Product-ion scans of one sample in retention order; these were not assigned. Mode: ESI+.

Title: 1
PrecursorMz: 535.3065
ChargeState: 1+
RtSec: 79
MZ: [415.2671, 416.2704, 499.2885, 175.1193, 535.3095, 414.2561, 397.2567, 223.1445, 451.2920, 373.2565]
I: [100, 14, 13, 11, 10, 7, 5, 4, 4, 4]

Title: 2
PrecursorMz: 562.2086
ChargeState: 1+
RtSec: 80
MZ: [166.0536, 315.1342, 313.1207, 333.1447, 263.1393, 231.1135, 207.1131, 285.1233, 297.1234, 249.1239]
I: [100, 15, 14, 12, 8, 7, 7, 7, 6, 5]

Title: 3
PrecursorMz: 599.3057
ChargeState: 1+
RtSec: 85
MZ: [479.2621, 563.2838, 480.2652, 175.1209, 599.3034, 461.2515, 437.2510, 503.2631, 564.2891, 277.1552]
I: [100, 17, 16, 11, 11, 8, 6, 3, 3, 3]

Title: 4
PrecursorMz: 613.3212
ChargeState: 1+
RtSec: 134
MZ: [493.2782, 613.3211, 494.2813, 390.2035, 259.1084, 380.1938, 577.2999, 451.2675, 458.2411, 231.1133]
I: [100, 30, 17, 8, 8, 6, 6, 5, 5, 4]

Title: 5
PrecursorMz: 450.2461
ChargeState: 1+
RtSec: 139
MZ: [227.1759, 128.1072, 255.1709, 185.1652, 213.1602, 330.2029, 311.1971, 279.1346, 237.1602, 175.1081]
I: [100, 55, 49, 23, 21, 20, 16, 16, 15, 13]

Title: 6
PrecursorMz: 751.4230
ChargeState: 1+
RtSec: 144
MZ: [631.3788, 751.4207, 632.3817, 518.2940, 715.3995, 601.3675, 638.3358, 589.3679, 372.2240]
I: [100, 25, 22, 11, 6, 4, 3, 2, 2]

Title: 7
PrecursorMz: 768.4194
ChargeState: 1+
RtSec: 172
MZ: [245.1137, 413.2039, 243.1345, 411.2250, 282.1819, 246.1173, 169.0974, 211.1445, 356.2186, 183.1497]
I: [100, 22, 18, 8, 7, 7, 6, 5, 5, 4]

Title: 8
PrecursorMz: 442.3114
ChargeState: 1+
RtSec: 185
MZ: [183.1495, 211.1444, 212.1480, 231.1707, 184.1529, 310.2130, 213.1600, 311.2166, 185.1649, 232.1744]
I: [100, 88, 21, 21, 20, 16, 7, 6, 5, 5]

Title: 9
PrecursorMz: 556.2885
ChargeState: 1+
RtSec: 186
MZ: [277.1552, 178.0866, 235.1446, 305.1501, 136.0759, 263.1396, 361.1765, 313.1553, 231.1708, 278.1588]
I: [100, 51, 42, 32, 29, 21, 21, 15, 14, 10]

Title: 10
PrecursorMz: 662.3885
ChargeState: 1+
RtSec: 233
MZ: [277.1665, 234.1242, 390.2507, 249.1715, 229.1552, 278.1701, 362.2556, 391.2538, 342.2394, 235.1282]
I: [100, 45, 34, 31, 9, 9, 7, 5, 5, 3]

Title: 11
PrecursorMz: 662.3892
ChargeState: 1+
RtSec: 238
MZ: [277.1664, 234.1241, 249.1714, 390.2506, 229.1550, 278.1700, 342.2394, 362.2559, 391.2533, 120.0809]
I: [100, 45, 35, 35, 10, 8, 7, 6, 5, 4]

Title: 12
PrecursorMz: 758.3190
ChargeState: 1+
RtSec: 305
MZ: [758.3200, 500.1981, 546.2033, 528.1921, 638.2993, 482.1875, 501.2007, 581.2763, 740.3083, 547.2068]
I: [100, 24, 9, 4, 4, 3, 3, 2, 2, 2]

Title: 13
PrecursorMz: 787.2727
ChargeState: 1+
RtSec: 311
MZ: [529.1514, 787.2738, 557.1465, 575.1570, 530.1545, 511.1402, 355.0620, 558.1501, 583.1874, 373.0730]
I: [100, 95, 24, 19, 16, 4, 4, 4, 3, 3]

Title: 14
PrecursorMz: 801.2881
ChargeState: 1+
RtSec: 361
MZ: [543.1669, 801.2888, 589.1728, 544.1700, 571.1622, 542.1540, 355.0620, 541.1516, 590.1772, 383.0578]
I: [100, 67, 23, 16, 13, 9, 7, 4, 4, 3]

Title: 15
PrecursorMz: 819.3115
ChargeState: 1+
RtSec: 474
MZ: [819.3123, 607.1965, 608.1995, 235.1057, 253.1166, 237.1214, 123.0806, 561.1892, 219.1108, 533.1956]
I: [100, 23, 5, 2, 2, 2, 1, 1, 1, 1]

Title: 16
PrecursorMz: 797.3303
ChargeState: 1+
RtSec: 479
MZ: [539.2083, 797.3306, 585.2138, 540.2114, 567.2034, 586.2177, 369.0401, 568.2086, 387.0525, 341.0484]
I: [100, 49, 34, 20, 10, 7, 6, 5, 3, 3]

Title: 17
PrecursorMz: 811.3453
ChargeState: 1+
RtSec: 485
MZ: [553.2241, 811.3466, 599.2299, 554.2275, 581.2192, 369.0418, 600.2308, 341.0458, 582.2237, 123.0805]
I: [100, 53, 38, 18, 11, 7, 6, 5, 4, 2]

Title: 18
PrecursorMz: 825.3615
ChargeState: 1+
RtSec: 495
MZ: [567.2399, 825.3618, 613.2454, 568.2430, 595.2348, 614.2485, 369.0412, 341.0462, 599.1685, 387.0522]
I: [100, 53, 35, 19, 9, 7, 6, 5, 3, 3]

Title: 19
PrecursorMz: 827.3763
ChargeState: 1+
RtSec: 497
MZ: [569.2552, 827.3765, 615.2606, 570.2585, 568.2425, 597.2502, 567.2392, 616.2640, 369.0412, 614.2478]
I: [100, 70, 36, 20, 17, 11, 7, 7, 7, 6]

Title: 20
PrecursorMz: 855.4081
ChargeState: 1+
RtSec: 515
MZ: [597.2871, 855.4089, 643.2927, 598.2903, 625.2821, 644.2958, 341.0464, 369.0414, 599.1680, 569.1700]
I: [100, 72, 36, 20, 8, 7, 6, 6, 5, 3]

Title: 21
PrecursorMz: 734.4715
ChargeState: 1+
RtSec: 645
MZ: [734.4720, 167.9800, 226.9519, 413.2069, 478.2312, 185.9906, 691.4305, 415.2229, 301.2117, 480.2467]
I: [100, 14, 12, 10, 10, 6, 4, 4, 3, 3]

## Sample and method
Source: Mycobacterium sp. OK887
Acquired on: Q Exactive
Method: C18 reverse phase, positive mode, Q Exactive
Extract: methanol-water (1:1)
Material: culture supernatant
Strain: Mycobacterium sp. OK887
Medium: R2A
Data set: Populus trees 153 microbial isolates
